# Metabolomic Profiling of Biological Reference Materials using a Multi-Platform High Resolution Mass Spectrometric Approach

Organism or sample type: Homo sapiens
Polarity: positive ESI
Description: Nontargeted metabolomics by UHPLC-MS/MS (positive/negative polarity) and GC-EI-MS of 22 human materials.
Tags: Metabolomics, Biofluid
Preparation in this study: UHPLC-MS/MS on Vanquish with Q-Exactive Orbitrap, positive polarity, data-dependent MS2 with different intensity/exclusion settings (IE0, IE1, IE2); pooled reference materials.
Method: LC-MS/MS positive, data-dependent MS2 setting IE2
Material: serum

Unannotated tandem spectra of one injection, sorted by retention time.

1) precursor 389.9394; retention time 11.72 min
57.034 (2), 105.010 (3), 110.976 (3), 112.973 (2), 114.994 (3), 133.005 (10), 135.002 (4), 150.971 (3), 152.968 (2), 167.997 (6), 168.981 (59), 169.995 (4), 170.979 (39), 184.073 (4), 186.008 (7), 188.005 (4), 389.940 (100)

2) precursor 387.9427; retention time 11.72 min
104.026 (4), 105.010 (4), 110.976 (8), 133.005 (17), 138.971 (3), 150.970 (5), 167.997 (8), 168.981 (100), 184.073 (6), 186.007 (12), 387.943 (92)

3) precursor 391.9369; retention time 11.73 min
74.999 (3), 104.026 (2), 110.976 (2), 112.973 (4), 133.005 (9), 135.002 (4), 149.023 (5), 150.970 (3), 152.968 (4), 167.997 (4), 168.981 (29), 169.133 (2), 169.995 (5), 170.978 (63), 172.975 (11), 184.073 (7), 186.008 (3), 188.005 (7), 231.791 (2), 283.898 (2), 391.937 (100)

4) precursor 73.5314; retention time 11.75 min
53.039 (3), 55.054 (100), 56.058 (6), 59.521 (4)

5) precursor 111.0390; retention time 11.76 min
55.055 (7), 77.013 (4), 78.998 (5), 88.004 (81), 97.009 (100), 106.015 (12), 109.028 (7)

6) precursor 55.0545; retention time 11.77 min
51.023 (1), 53.003 (18), 53.039 (35), 55.054 (100)

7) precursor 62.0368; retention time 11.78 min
59.521 (11), 60.328 (6), 62.037 (100)

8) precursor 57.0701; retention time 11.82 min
53.002 (100)

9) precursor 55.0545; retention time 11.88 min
51.023 (2), 53.003 (20), 53.039 (38), 55.054 (100)

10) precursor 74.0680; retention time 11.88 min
56.050 (23), 56.058 (100), 57.034 (8), 59.521 (35), 60.022 (9), 60.520 (9), 68.526 (16), 71.029 (18), 74.068 (23)

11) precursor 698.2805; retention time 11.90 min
86.096 (4), 104.107 (11), 184.073 (100), 698.282 (14)

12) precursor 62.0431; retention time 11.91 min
52.146 (4), 59.521 (13), 60.139 (4), 62.043 (100)

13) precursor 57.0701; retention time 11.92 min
53.002 (100)

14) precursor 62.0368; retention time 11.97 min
59.391 (8), 59.521 (13), 62.037 (100)

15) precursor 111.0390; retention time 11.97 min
55.055 (8), 56.965 (3), 69.070 (3), 83.049 (3), 87.004 (3), 88.004 (57), 93.070 (4), 97.009 (100), 106.015 (17), 109.028 (6)

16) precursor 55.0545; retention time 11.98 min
51.023 (2), 53.003 (19), 53.039 (36), 55.054 (100)

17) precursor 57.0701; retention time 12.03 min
53.003 (100)

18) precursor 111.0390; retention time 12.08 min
55.055 (5), 56.965 (4), 69.070 (4), 77.013 (3), 78.999 (4), 83.049 (4), 88.004 (57), 92.082 (4), 97.009 (100), 106.015 (13), 109.028 (6)

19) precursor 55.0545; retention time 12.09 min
53.003 (18), 53.039 (37), 55.055 (100)

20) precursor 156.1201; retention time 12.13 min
72.937 (8), 77.042 (7), 81.000 (4), 87.062 (4), 90.947 (4), 93.037 (4), 105.073 (100), 113.964 (7), 114.966 (6), 115.964 (3), 121.067 (5), 123.083 (4), 131.974 (6), 132.976 (5), 133.104 (38)

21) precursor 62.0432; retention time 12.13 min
50.902 (4), 58.967 (4), 59.521 (7), 62.043 (100)

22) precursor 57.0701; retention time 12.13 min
53.002 (100)

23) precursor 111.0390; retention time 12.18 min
55.054 (5), 56.965 (3), 78.999 (3), 83.049 (3), 88.004 (64), 97.009 (100), 106.015 (11), 109.028 (5)

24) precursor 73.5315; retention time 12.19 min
53.039 (4), 55.055 (100), 56.058 (6), 59.521 (7), 68.526 (3)

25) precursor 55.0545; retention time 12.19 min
51.023 (2), 53.003 (17), 53.039 (38), 55.055 (100)

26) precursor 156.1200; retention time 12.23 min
72.937 (6), 73.938 (6), 77.041 (7), 87.062 (3), 90.948 (7), 92.080 (7), 93.036 (3), 105.073 (100), 113.964 (4), 114.966 (4), 121.068 (4), 123.084 (5), 128.007 (59), 132.976 (6), 133.104 (37)

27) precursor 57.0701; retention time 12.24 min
53.002 (100)

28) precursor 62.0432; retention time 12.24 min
59.521 (9), 59.565 (3), 62.043 (100)

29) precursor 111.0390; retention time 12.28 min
55.054 (6), 69.070 (3), 77.013 (4), 78.999 (5), 83.049 (3), 88.004 (75), 97.009 (100), 106.015 (16), 109.028 (5)

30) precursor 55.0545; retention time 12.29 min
51.824 (1), 53.002 (18), 53.039 (35), 55.054 (100)

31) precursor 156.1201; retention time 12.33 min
72.937 (6), 77.042 (12), 87.062 (3), 90.947 (4), 93.037 (3), 105.073 (100), 113.964 (7), 114.964 (6), 121.067 (3), 123.084 (3), 128.007 (15), 131.974 (5), 132.976 (5), 133.104 (35), 151.114 (4)

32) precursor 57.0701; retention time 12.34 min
53.002 (100)

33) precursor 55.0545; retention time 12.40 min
53.003 (18), 53.039 (38), 55.055 (100)

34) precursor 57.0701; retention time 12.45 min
53.003 (100)

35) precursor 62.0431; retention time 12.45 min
53.236 (4), 62.043 (100)

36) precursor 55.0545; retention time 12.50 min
51.023 (2), 53.003 (19), 53.039 (36), 55.054 (100)

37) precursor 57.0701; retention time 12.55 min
53.003 (100)

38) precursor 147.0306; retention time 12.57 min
64.927 (7), 97.008 (4), 119.085 (6), 122.019 (3), 123.964 (40), 124.015 (100), 128.951 (8), 142.025 (16)

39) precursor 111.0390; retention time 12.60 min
55.054 (3), 83.049 (4), 86.018 (3), 88.004 (73), 97.009 (100), 106.015 (17), 109.027 (5)

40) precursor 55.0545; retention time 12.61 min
53.003 (18), 53.039 (38), 55.054 (100)
